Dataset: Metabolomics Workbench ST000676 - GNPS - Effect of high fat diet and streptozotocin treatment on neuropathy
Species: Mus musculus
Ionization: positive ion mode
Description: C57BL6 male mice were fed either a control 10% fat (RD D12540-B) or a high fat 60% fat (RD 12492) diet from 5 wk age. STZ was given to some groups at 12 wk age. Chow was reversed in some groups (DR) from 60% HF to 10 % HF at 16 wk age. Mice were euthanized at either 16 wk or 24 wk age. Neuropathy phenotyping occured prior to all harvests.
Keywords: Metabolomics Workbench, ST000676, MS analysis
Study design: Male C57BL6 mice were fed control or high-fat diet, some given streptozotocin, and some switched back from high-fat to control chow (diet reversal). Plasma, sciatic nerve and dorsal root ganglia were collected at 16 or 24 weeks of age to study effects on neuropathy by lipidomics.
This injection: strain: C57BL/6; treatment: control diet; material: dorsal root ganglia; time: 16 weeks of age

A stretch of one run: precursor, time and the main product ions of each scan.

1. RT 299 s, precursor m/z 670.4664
> 70 %: [670.4660, 300.3302]
10–30 %: [653.3706, 385.2886, 300.3162]
≤ 10 %: [652.5170, 635.5087, 625.4377, 625.4100, 625.3876, 490.4742, 370.3462, 301.1404, 105.0680]

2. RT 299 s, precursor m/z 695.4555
> 70 %: [580.5366]
30–70 %: [695.4653]
≤ 10 %: [677.4354, 608.4460, 579.5500, 579.5188, 407.2646, 396.3795, 303.2882, 300.3228, 253.2537, 71.0621]

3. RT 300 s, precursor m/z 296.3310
> 70 %: [149.0236]
10–30 %: [296.3308, 279.1600, 205.0860]
≤ 10 %: [121.0297]

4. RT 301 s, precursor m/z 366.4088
> 70 %: [88.1135]
30–70 %: [366.4084]
≤ 10 %: [284.3306, 284.2932, 279.0959]

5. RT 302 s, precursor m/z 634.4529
> 70 %: [356.3825]
30–70 %: [617.4160, 184.0740]
10–30 %: [617.4392, 310.3621, 300.3333]
≤ 10 %: [616.4808]

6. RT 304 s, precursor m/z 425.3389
> 70 %: [425.3421]
≤ 10 %: [408.3764, 408.3429, 407.4571, 407.3629, 389.0569, 384.2001, 369.2413, 367.3840, 367.1981, 366.3813, 366.3331, 365.3207, 352.3582, 338.3445, 313.1781, 300.3163, 283.3267, 219.2027, 203.1758, 175.1392, 147.1116, 135.1132, 133.0974, 109.1000, 102.1263, 88.1143, 59.0731]

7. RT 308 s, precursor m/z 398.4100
> 70 %: [398.4133]
10–30 %: [381.3713, 380.4364, 380.4189, 340.3593, 59.0628]
≤ 10 %: [381.3262, 380.3930, 366.3896, 366.3740, 310.3087, 310.2979, 155.0310, 127.1466]

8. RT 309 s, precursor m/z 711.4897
> 70 %: [711.4960]
≤ 10 %: [356.4068, 321.3354, 59.0637]

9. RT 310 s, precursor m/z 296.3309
> 70 %: [149.0229]
10–30 %: [296.3310, 279.1577, 205.0855]
≤ 10 %: [121.0279]

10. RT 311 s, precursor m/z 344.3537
> 70 %: [344.3525, 327.0778]
10–30 %: [327.3474, 327.0080, 303.1513, 282.3175, 215.0227]
≤ 10 %: [327.2910, 327.2202, 327.2014, 327.1878, 314.3352, 296.3279, 283.3171, 277.2102, 268.2907, 251.0545, 251.0404, 251.0095, 250.9936, 233.0426, 168.0543, 153.0686, 152.0624, 98.9853, 88.1122]

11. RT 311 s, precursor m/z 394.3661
> 70 %: [394.3658]
30–70 %: [376.3643]
10–30 %: [377.2580, 151.0269, 150.0239, 149.0230]
≤ 10 %: [366.3762, 324.3666, 281.1545, 229.9223, 195.1311, 170.0417, 169.0360, 168.0405, 152.0395, 152.0317, 150.0357, 116.1464, 114.1351, 110.1037, 110.0667, 109.1010, 85.1061, 71.0919, 57.0761]

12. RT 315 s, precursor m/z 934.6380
> 70 %: [934.6393]
10–30 %: [749.4242, 693.3607]
≤ 10 %: [931.6456, 917.6134, 899.6022, 861.5576, 843.5397, 805.4844, 787.4813, 731.4144, 675.3498, 639.4268, 637.2982, 619.2911, 583.3651, 581.2360, 563.2268, 527.2991, 471.2370, 415.1743]
